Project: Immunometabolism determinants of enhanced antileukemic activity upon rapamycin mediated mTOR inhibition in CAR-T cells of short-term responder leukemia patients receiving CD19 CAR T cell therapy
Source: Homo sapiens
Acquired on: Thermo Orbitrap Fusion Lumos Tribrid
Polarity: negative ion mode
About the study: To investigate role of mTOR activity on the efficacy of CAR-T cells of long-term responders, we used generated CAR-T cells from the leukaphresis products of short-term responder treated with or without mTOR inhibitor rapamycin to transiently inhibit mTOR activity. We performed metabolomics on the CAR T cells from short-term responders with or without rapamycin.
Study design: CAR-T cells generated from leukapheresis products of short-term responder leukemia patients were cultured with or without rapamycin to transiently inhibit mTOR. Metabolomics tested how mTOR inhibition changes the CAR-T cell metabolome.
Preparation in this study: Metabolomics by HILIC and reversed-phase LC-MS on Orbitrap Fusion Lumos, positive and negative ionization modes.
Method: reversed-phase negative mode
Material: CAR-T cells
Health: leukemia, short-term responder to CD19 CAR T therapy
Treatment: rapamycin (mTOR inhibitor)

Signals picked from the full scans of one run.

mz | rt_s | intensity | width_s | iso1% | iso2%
627.7235 | 3 | 5.6e5 | 2 | - | -
626.7250 | 3 | 5.5e5 | 2 | - | -
846.5801 | 3 | 4.2e5 | 2 | 33 | 42
776.6506 | 3 | 3.7e5 | 2 | 29 | 49
187.9420 | 3 | 3.3e5 | 21 | - | -
632.7176 | 3 | 2.5e5 | 2 | 32 | 31
667.6533 | 3 | 2.2e5 | 4 | 38 | 62
775.6525 | 3 | 2.0e5 | 2 | - | -
406.8106 | 3 | 1.9e5 | 6 | 24 | -
439.8080 | 3 | 1.8e5 | 5 | 25 | 32
625.6431 | 3 | 1.7e5 | 2 | - | -
218.8684 | 3 | 1.6e5 | 3 | - | -
319.8776 | 3 | 1.6e5 | 4 | - | -
396.7886 | 3 | 1.4e5 | 3 | - | -
150.9156 | 3 | 1.4e5 | 3 | - | -
419.8021 | 3 | 1.3e5 | 3 | - | -
844.5843 | 3 | 1.2e5 | 3 | - | -
845.5831 | 3 | 1.2e5 | 3 | - | -
992.5123 | 3 | 1.1e5 | 2 | - | -
639.6575 | 3 | 1.1e5 | 4 | 35 | 43
364.7986 | 3 | 9.9e4 | 3 | - | -
832.5470 | 3 | 9.5e4 | 4 | - | -
412.7853 | 3 | 9.3e4 | 4 | - | -
850.5775 | 3 | 8.3e4 | 3 | - | -
229.9374 | 3 | 7.2e4 | 18 | - | -
486.7858 | 4 | 6.6e5 | 7 | 19 | 22
698.6545 | 4 | 5.6e5 | 4 | - | -
145.9418 | 4 | 5.3e5 | 13 | 9 | 60
558.7159 | 4 | 4.9e5 | 6 | 26 | 19
292.8691 | 4 | 4.8e5 | 5 | - | -
586.6912 | 4 | 4.8e5 | 5 | 20 | 26
772.5795 | 4 | 4.7e5 | 3 | 25 | 20
699.6529 | 4 | 4.5e5 | 3 | - | -
768.6373 | 4 | 3.7e5 | 4 | 25 | 40
280.8688 | 4 | 3.3e5 | 4 | - | -
188.9131 | 4 | 3.2e5 | 10 | - | -
103.9202 | 4 | 3.1e5 | 9 | - | -
671.6487 | 4 | 3.1e5 | 11 | - | -
474.7812 | 4 | 2.6e5 | 7 | - | -
670.6583 | 4 | 2.6e5 | 4 | - | -
194.9052 | 4 | 2.4e5 | 4 | - | -
196.8943 | 4 | 2.3e5 | 13 | - | -
192.9326 | 4 | 2.3e5 | 6 | - | -
918.5100 | 4 | 2.3e5 | 4 | 41 | 43
732.6221 | 4 | 2.3e5 | 4 | 27 | 43
620.7118 | 4 | 2.2e5 | 6 | - | -
704.6469 | 4 | 2.2e5 | 4 | 32 | 23
307.8671 | 4 | 2.1e5 | 3 | - | -
264.8738 | 4 | 2.0e5 | 4 | - | -
479.7970 | 4 | 2.0e5 | 4 | - | -
100.9535 | 4 | 2.0e5 | 9 | - | -
567.7270 | 4 | 2.0e5 | 6 | - | -
550.7282 | 4 | 1.9e5 | 4 | - | -
338.8402 | 4 | 1.9e5 | 6 | - | -
484.7710 | 4 | 1.9e5 | 5 | - | -
551.7263 | 4 | 1.8e5 | 5 | - | -
333.8671 | 4 | 1.7e5 | 5 | - | -
770.5839 | 4 | 1.7e5 | 3 | 77 | -
817.5785 | 4 | 1.7e5 | 4 | 57 | -
232.9027 | 4 | 1.6e5 | 13 | - | -
485.7693 | 4 | 1.6e5 | 4 | - | -
376.8511 | 4 | 1.5e5 | 8 | - | -
339.8587 | 4 | 1.5e5 | 12 | - | -
187.9290 | 4 | 1.5e5 | 11 | - | -
478.7987 | 4 | 1.5e5 | 4 | - | -
384.8459 | 4 | 1.4e5 | 7 | - | -
385.8447 | 4 | 1.4e5 | 6 | - | -
626.6478 | 4 | 1.3e5 | 3 | - | -
353.8491 | 4 | 1.3e5 | 7 | - | -
260.8629 | 4 | 1.3e5 | 4 | - | -
212.9159 | 4 | 1.3e5 | 4 | - | -
456.7927 | 4 | 1.2e5 | 3 | - | -
332.8685 | 4 | 1.2e5 | 5 | - | -
978.4772 | 4 | 1.2e5 | 4 | 37 | 55
708.6567 | 4 | 1.2e5 | 6 | - | -
539.7326 | 4 | 1.1e5 | 4 | - | -
502.7608 | 4 | 1.1e5 | 4 | - | -
584.6958 | 4 | 1.1e5 | 4 | - | -
294.8694 | 4 | 1.1e5 | 10 | - | -
697.6562 | 4 | 1.0e5 | 3 | - | -
916.5138 | 4 | 9.4e4 | 4 | 83 | -
840.5661 | 4 | 9.3e4 | 4 | - | -
143.9391 | 4 | 8.8e4 | 11 | - | -
160.9179 | 4 | 8.8e4 | 12 | - | -
333.8589 | 4 | 8.6e4 | 7 | - | -
611.6627 | 4 | 8.6e4 | 3 | - | -
312.8410 | 4 | 8.6e4 | 8 | - | -
201.9324 | 4 | 8.5e4 | 11 | - | -
490.7612 | 4 | 8.5e4 | 6 | - | -
914.5685 | 4 | 8.4e4 | 2 | - | -
238.9156 | 4 | 8.2e4 | 6 | - | -
442.7497 | 4 | 8.1e4 | 5 | - | -
312.8598 | 4 | 7.7e4 | 10 | - | -
339.8388 | 4 | 7.7e4 | 9 | - | -
241.9109 | 4 | 7.2e4 | 3 | - | -
152.9046 | 4 | 7.1e4 | 9 | - | -
472.7606 | 5 | 3.7e5 | 9 | 14 | -
466.8166 | 5 | 2.2e5 | 11 | - | -
105.9359 | 5 | 2.1e5 | 10 | - | -
562.7265 | 5 | 1.5e5 | 6 | - | -
475.7801 | 5 | 1.5e5 | 6 | - | -
621.7107 | 5 | 1.5e5 | 6 | - | -
654.6784 | 5 | 1.3e5 | 7 | - | -
766.6414 | 5 | 1.2e5 | 4 | 70 | -
618.6901 | 5 | 8.0e4 | 4 | - | -
403.8498 | 5 | 7.6e4 | 13 | - | -
404.8465 | 5 | 6.4e5 | 12 | 11 | -
349.8670 | 5 | 3.8e5 | 11 | 13 | -
416.7969 | 5 | 2.8e5 | 11 | 23 | -
544.6905 | 5 | 2.0e5 | 7 | 19 | 45
408.8231 | 5 | 1.9e5 | 13 | - | -
618.7646 | 5 | 1.8e5 | 10 | - | -
398.7601 | 5 | 1.1e5 | 8 | - | -
237.8976 | 5 | 1.0e5 | 8 | - | -
612.7481 | 5 | 8.0e4 | 6 | - | -
402.8512 | 5 | 7.9e4 | 11 | - | -
417.8547 | 5 | 7.5e4 | 13 | - | -
414.8015 | 5 | 7.5e4 | 9 | - | -
258.9158 | 6 | 5.5e5 | 22 | - | -
344.8665 | 6 | 3.2e5 | 20 | - | -
320.8866 | 6 | 2.2e5 | 21 | - | -
304.9091 | 6 | 1.0e5 | 19 | - | -
298.8351 | 7 | 1.8e5 | 12 | - | -
106.9437 | 7 | 1.7e5 | 37 | - | -
472.8338 | 7 | 1.6e5 | 16 | - | -
324.8349 | 7 | 1.5e5 | 13 | - | -
474.7597 | 7 | 1.4e5 | 11 | - | -
138.9069 | 8 | 1.7e5 | 19 | - | -
325.8333 | 8 | 1.4e5 | 15 | - | -
362.7838 | 8 | 1.1e5 | 13 | - | -
600.7196 | 9 | 1.4e5 | 16 | - | -
102.9336 | 9 | 1.2e5 | 41 | - | -
436.7845 | 9 | 8.9e4 | 15 | - | -
136.9098 | 9 | 4.9e5 | 19 | - | -
148.9188 | 9 | 1.6e5 | 54 | - | -
582.7146 | 9 | 1.0e5 | 16 | - | -
654.6450 | 9 | 8.9e4 | 10 | - | -
406.8471 | 10 | 1.1e5 | 20 | - | -
190.9365 | 10 | 8.5e4 | 10 | - | -
566.7203 | 10 | 8.5e4 | 14 | - | -
464.7991 | 10 | 7.1e4 | 15 | - | -
599.7172 | 11 | 6.3e5 | 15 | - | -
146.9236 | 11 | 3.9e5 | 54 | - | -
182.8967 | 11 | 3.0e5 | 19 | - | -
667.7048 | 11 | 2.0e5 | 14 | - | -
597.7218 | 11 | 1.7e5 | 15 | - | -
207.9189 | 11 | 1.4e5 | 22 | - | -
603.7146 | 11 | 9.1e4 | 17 | - | -
601.7179 | 11 | 2.2e5 | 15 | - | -
656.7153 | 11 | 1.5e5 | 20 | - | -
457.7632 | 11 | 9.0e4 | 18 | - | -
494.7899 | 12 | 1.9e5 | 18 | - | -
451.7913 | 13 | 2.3e5 | 19 | - | -
466.7945 | 13 | 2.8e5 | 17 | - | -
452.7902 | 13 | 1.4e5 | 20 | - | -
420.7896 | 13 | 1.4e5 | 20 | - | -
305.8609 | 14 | 4.3e5 | 25 | - | -
455.7871 | 14 | 3.3e5 | 24 | - | -
443.7579 | 14 | 1.2e5 | 15 | - | -
598.7143 | 14 | 1.0e5 | 42 | - | -
519.7784 | 14 | 9.7e4 | 15 | - | -
126.8810 | 14 | 9.0e4 | 18 | - | -
521.7737 | 14 | 5.0e5 | 17 | 17 | -
570.7140 | 14 | 1.6e5 | 16 | - | -
644.7150 | 14 | 1.5e5 | 16 | 21 | -
457.7835 | 14 | 1.1e5 | 31 | - | -
326.9034 | 14 | 9.5e4 | 25 | - | -
357.8383 | 14 | 9.4e4 | 24 | - | -
716.6447 | 14 | 8.4e4 | 15 | - | -
531.7633 | 14 | 7.5e4 | 16 | - | -
669.7053 | 14 | 7.4e4 | 16 | - | -
537.7168 | 14 | 7.4e4 | 28 | - | -
263.8660 | 15 | 1.4e5 | 26 | - | -
170.8709 | 15 | 1.3e5 | 18 | - | -
611.7177 | 15 | 8.4e4 | 21 | - | -
132.8679 | 17 | 6.1e5 | 17 | - | -
134.8654 | 17 | 5.6e5 | 15 | - | -
136.8629 | 17 | 2.0e5 | 15 | - | -
172.8679 | 17 | 9.2e4 | 17 | - | -
385.8333 | 18 | 1.8e5 | 26 | - | -
511.7920 | 18 | 1.3e5 | 21 | - | -
523.7743 | 18 | 1.3e5 | 27 | - | -
190.8886 | 18 | 1.2e5 | 51 | - | -
465.7873 | 18 | 8.5e4 | 24 | - | -
246.8638 | 18 | 1.3e5 | 30 | - | -
496.7887 | 19 | 2.1e5 | 25 | 41 | -
461.7944 | 19 | 9.5e4 | 31 | - | -
499.7860 | 20 | 1.6e5 | 24 | - | -
192.9287 | 21 | 4.5e5 | 55 | - | -
274.8587 | 21 | 1.6e5 | 40 | - | -
443.8310 | 21 | 7.6e4 | 33 | - | -
290.8538 | 21 | 4.5e5 | 33 | 14 | -
375.8434 | 21 | 4.2e5 | 29 | - | -
297.8274 | 21 | 2.5e5 | 24 | - | -
358.8411 | 21 | 8.9e4 | 36 | - | -
299.8252 | 21 | 7.9e4 | 30 | - | -
306.8594 | 22 | 2.1e5 | 41 | - | -
194.9243 | 22 | 1.9e5 | 55 | - | -
294.8307 | 22 | 1.3e5 | 31 | - | -
162.8935 | 23 | 1.4e5 | 51 | - | -
229.8743 | 23 | 1.3e5 | 43 | - | -
159.8939 | 23 | 9.2e4 | 51 | - | -
275.8796 | 23 | 8.7e4 | 42 | - | -
469.7811 | 23 | 5.0e5 | 42 | 13 | -
660.7095 | 23 | 1.5e5 | 36 | - | -
566.7714 | 23 | 1.4e5 | 32 | 19 | -
467.7861 | 23 | 9.4e4 | 40 | - | -
407.7815 | 24 | 3.3e5 | 31 | - | -
160.8928 | 24 | 1.0e5 | 50 | - | -
441.7865 | 24 | 8.6e4 | 42 | - | -
188.8878 | 25 | 8.2e4 | 51 | - | -
379.7862 | 25 | 7.2e4 | 26 | - | -
434.1430 | 26 | 1.1e5 | 26 | 25 | -
500.7844 | 26 | 3.5e5 | 39 | - | -
205.9358 | 26 | 2.2e5 | 44 | - | -
348.8596 | 26 | 1.7e5 | 34 | - | -
615.7118 | 26 | 1.6e5 | 29 | 28 | -
199.8991 | 26 | 1.5e5 | 35 | - | -
395.7807 | 26 | 9.3e4 | 41 | - | -
475.7687 | 26 | 9.1e4 | 30 | - | -
492.7710 | 26 | 8.5e4 | 33 | - | -
316.7787 | 26 | 7.8e4 | 38 | - | -
184.8898 | 26 | 7.5e4 | 48 | - | -
308.8574 | 27 | 1.1e5 | 26 | - | -
424.1144 | 27 | 1.1e5 | 22 | - | -
187.8889 | 27 | 7.7e4 | 51 | - | -
209.9268 | 28 | 2.9e5 | 45 | - | -
197.9024 | 29 | 3.8e5 | 38 | - | -
143.9356 | 29 | 1.6e5 | 44 | - | -
135.9020 | 29 | 3.7e5 | 39 | - | -
137.8991 | 29 | 1.3e5 | 39 | - | -
223.9020 | 29 | 1.1e5 | 40 | - | -
172.9372 | 29 | 9.1e4 | 53 | - | -
247.9624 | 29 | 7.8e4 | 41 | - | -
208.9343 | 31 | 9.8e4 | 16 | - | -
257.8566 | 31 | 1.1e5 | 42 | - | -
252.9162 | 31 | 9.2e4 | 33 | - | -
217.8607 | 31 | 7.6e4 | 48 | - | -
215.8684 | 32 | 5.8e5 | 36 | - | -
235.9119 | 34 | 1.0e5 | 44 | - | -
118.9268 | 34 | 2.8e5 | 21 | - | -
353.8558 | 35 | 2.1e5 | 38 | - | -
241.8920 | 35 | 9.6e4 | 43 | - | -
235.9402 | 35 | 9.3e4 | 39 | - | -
156.8949 | 35 | 8.3e4 | 51 | - | -
309.8566 | 36 | 5.5e5 | 42 | - | -
179.9363 | 36 | 1.8e5 | 47 | - | -
163.9414 | 36 | 1.5e5 | 42 | - | -
174.9263 | 36 | 1.2e5 | 31 | - | -
125.8732 | 36 | 1.4e5 | 34 | - | -
502.7802 | 36 | 1.1e5 | 37 | - | -
157.8631 | 36 | 8.0e4 | 36 | - | -
324.8588 | 38 | 1.3e5 | 36 | - | -
237.9303 | 39 | 2.0e5 | 45 | - | -
118.9268 | 39 | 2.6e5 | 4 | - | -
208.9345 | 40 | 8.4e4 | 18 | - | -
130.9365 | 41 | 1.0e5 | 31 | - | -
463.7682 | 41 | 8.1e4 | 31 | - | -
147.9469 | 41 | 8.0e4 | 32 | - | -
342.8249 | 42 | 1.9e5 | 44 | - | -
235.9149 | 42 | 9.6e4 | 42 | - | -
200.9332 | 42 | 9.2e4 | 53 | - | -
163.8974 | 43 | 2.0e5 | 26 | - | -
116.9327 | 43 | 7.4e4 | 21 | - | -
378.7784 | 45 | 4.3e5 | 31 | - | -
315.8639 | 45 | 2.3e5 | 38 | - | -
101.9412 | 45 | 3.6e5 | 39 | - | -
217.8655 | 45 | 3.4e5 | 36 | - | -
259.8559 | 45 | 1.7e5 | 35 | - | -
127.8703 | 45 | 1.0e5 | 29 | - | -
118.9327 | 45 | 9.1e4 | 42 | - | -
200.8588 | 45 | 8.0e4 | 21 | - | -
216.8536 | 46 | 2.8e5 | 37 | - | -
311.8519 | 46 | 2.1e5 | 42 | - | -
119.9075 | 46 | 1.7e5 | 26 | - | -
420.8412 | 48 | 5.7e5 | 34 | - | -
114.9342 | 48 | 4.8e5 | 42 | - | -
356.8305 | 48 | 3.4e5 | 34 | - | -
377.8439 | 48 | 1.3e5 | 34 | - | -
145.9239 | 48 | 1.3e5 | 33 | - | -
197.9402 | 48 | 1.1e5 | 53 | - | -
102.9335 | 48 | 1.0e5 | 5 | - | -
173.8713 | 48 | 9.9e4 | 38 | - | -
376.7833 | 48 | 7.7e4 | 29 | - | -
236.9287 | 48 | 5.6e5 | 44 | - | -
350.8584 | 48 | 3.3e5 | 39 | - | -
257.9135 | 48 | 2.6e5 | 44 | - | -
205.8397 | 48 | 1.8e5 | 25 | - | -
311.8335 | 48 | 1.7e5 | 33 | - | -
170.9415 | 48 | 1.5e5 | 53 | - | -
278.8531 | 48 | 1.3e5 | 39 | - | -
196.9411 | 48 | 1.2e5 | 53 | - | -
218.8536 | 48 | 1.1e5 | 40 | - | -
174.8640 | 48 | 1.0e5 | 42 | - | -
287.7758 | 48 | 8.9e4 | 31 | - | -
199.9363 | 48 | 7.4e4 | 51 | - | -
424.8183 | 49 | 1.4e5 | 33 | - | -
446.7661 | 49 | 1.6e5 | 33 | - | -
537.7684 | 49 | 1.2e5 | 32 | - | -
224.8613 | 49 | 1.1e5 | 37 | - | -
251.8222 | 49 | 9.0e4 | 30 | - | -
418.8460 | 49 | 8.2e4 | 31 | - | -
568.7714 | 49 | 7.9e4 | 33 | - | -
285.9085 | 50 | 4.7e5 | 44 | 8 | -
158.9785 | 50 | 3.6e5 | 3 | - | -
207.8368 | 50 | 1.7e5 | 22 | - | -
118.9268 | 51 | 3.0e5 | 16 | - | -
114.9517 | 51 | 7.5e4 | 53 | - | -
101.9338 | 53 | 9.2e4 | 29 | - | -
421.8380 | 53 | 1.5e5 | 6 | 26 | -
246.9596 | 54 | 1.4e5 | 6 | - | -
231.9165 | 54 | 7.4e4 | 5 | - | -
304.9090 | 54 | 5.3e5 | 6 | 19 | 74
132.9235 | 54 | 5.0e5 | 28 | - | -
134.8947 | 54 | 2.8e5 | 24 | - | -
375.8312 | 54 | 1.6e5 | 6 | 27 | 20
312.9168 | 54 | 1.4e5 | 6 | 28 | -
387.9405 | 54 | 1.3e5 | 4 | - | -
420.8895 | 54 | 1.2e5 | 4 | 33 | 48
265.8772 | 54 | 1.1e5 | 6 | - | -
583.7615 | 54 | 7.8e4 | 6 | - | -
290.9485 | 54 | 7.5e4 | 5 | - | -
429.8443 | 54 | 7.5e4 | 6 | - | -
230.9090 | 55 | 6.7e5 | 6 | 22 | 12
288.9365 | 55 | 6.3e5 | 4 | 16 | -
466.8340 | 55 | 5.9e5 | 6 | 24 | 15
389.8865 | 55 | 5.6e5 | 5 | 31 | 28
386.9393 | 55 | 3.0e5 | 4 | - | -
148.9498 | 55 | 2.4e5 | 6 | 14 | 47
308.9053 | 55 | 1.9e5 | 6 | 13 | 26
423.8368 | 55 | 1.8e5 | 6 | 20 | 45
402.9168 | 55 | 1.8e5 | 4 | 29 | 29
353.8834 | 55 | 1.8e5 | 6 | - | -
405.8642 | 55 | 1.7e5 | 4 | - | -
347.8364 | 55 | 1.6e5 | 6 | 28 | 19
273.9107 | 55 | 1.4e5 | 6 | - | -
246.8864 | 55 | 1.4e5 | 6 | - | -
262.9300 | 55 | 1.3e5 | 4 | 22 | 55
388.9373 | 55 | 1.2e5 | 4 | 29 | -
184.9034 | 55 | 1.2e5 | 6 | - | -
503.8668 | 55 | 1.1e5 | 4 | 43 | 48
349.9066 | 55 | 1.1e5 | 5 | - | -
482.8115 | 55 | 1.0e5 | 10 | - | -
418.8906 | 55 | 9.9e4 | 4 | - | -
321.9117 | 55 | 9.4e4 | 6 | - | -
136.8917 | 55 | 8.9e4 | 26 | - | -
535.8199 | 55 | 8.6e4 | 5 | - | -
156.9630 | 55 | 8.3e4 | 6 | - | -
580.8146 | 55 | 8.3e4 | 4 | - | -
298.8839 | 55 | 8.3e4 | 4 | - | -
322.9414 | 55 | 7.7e4 | 4 | - | -
470.8110 | 55 | 7.7e4 | 6 | - | -
344.8900 | 55 | 7.5e4 | 3 | - | -
519.8443 | 55 | 7.4e4 | 4 | - | -
116.9219 | 55 | 7.2e4 | 28 | - | -
457.8742 | 56 | 2.0e5 | 5 | 35 | 28
146.9612 | 56 | 1.4e5 | 7 | - | -
534.8213 | 56 | 1.3e5 | 6 | - | -
102.9887 | 56 | 9.2e4 | 6 | - | -
144.9919 | 56 | 8.9e4 | 55 | - | -
291.8837 | 56 | 8.8e4 | 6 | - | -
343.8935 | 56 | 5.2e5 | 6 | - | -
206.9727 | 56 | 2.7e5 | 13 | - | -
178.9778 | 56 | 2.2e5 | 11 | - | -
340.9463 | 56 | 1.8e5 | 4 | - | -
345.8908 | 56 | 8.6e4 | 5 | - | -
473.8514 | 56 | 8.2e4 | 4 | - | -
491.8239 | 56 | 7.6e4 | 6 | - | -
408.9340 | 57 | 3.1e5 | 2 | - | -
329.8385 | 57 | 2.7e5 | 4 | - | -
602.8093 | 57 | 1.7e5 | 2 | - | -
298.8963 | 57 | 1.2e5 | 6 | - | -
356.9239 | 57 | 1.1e5 | 4 | - | -
256.8463 | 57 | 1.1e5 | 2 | - | -
252.8908 | 57 | 9.7e4 | 3 | - | -
525.8612 | 57 | 9.6e4 | 3 | - | -
489.8258 | 57 | 8.1e4 | 7 | - | -
216.9371 | 57 | 7.4e4 | 2 | - | -
488.8285 | 58 | 4.9e5 | 3 | - | -
303.9135 | 58 | 4.3e5 | 4 | - | -
411.8812 | 58 | 4.1e5 | 2 | - | -
556.8157 | 58 | 3.9e5 | 3 | - | -
242.9435 | 58 | 3.6e5 | 4 | - | -
479.8685 | 58 | 2.7e5 | 2 | - | -
397.8259 | 58 | 2.5e5 | 2 | - | -
258.9157 | 58 | 2.2e5 | 4 | - | -
320.8783 | 58 | 1.6e5 | 2 | - | -
485.8814 | 58 | 1.5e5 | 2 | 22 | -
260.9163 | 58 | 1.3e5 | 3 | - | -
514.7533 | 58 | 1.2e5 | 2 | - | -
121.0444 | 58 | 1.1e5 | 51 | - | -
275.9185 | 58 | 9.6e4 | 2 | - | -
132.8678 | 58 | 8.9e4 | 2 | - | -
299.9192 | 58 | 8.8e4 | 2 | - | -
396.8913 | 58 | 5.8e5 | 4 | - | -
184.9160 | 58 | 5.5e5 | 4 | - | -
326.9035 | 58 | 4.4e5 | 5 | - | -
378.9179 | 58 | 4.2e5 | 3 | - | -
514.8926 | 58 | 4.1e5 | 3 | - | -
624.8037 | 58 | 3.9e5 | 2 | - | -
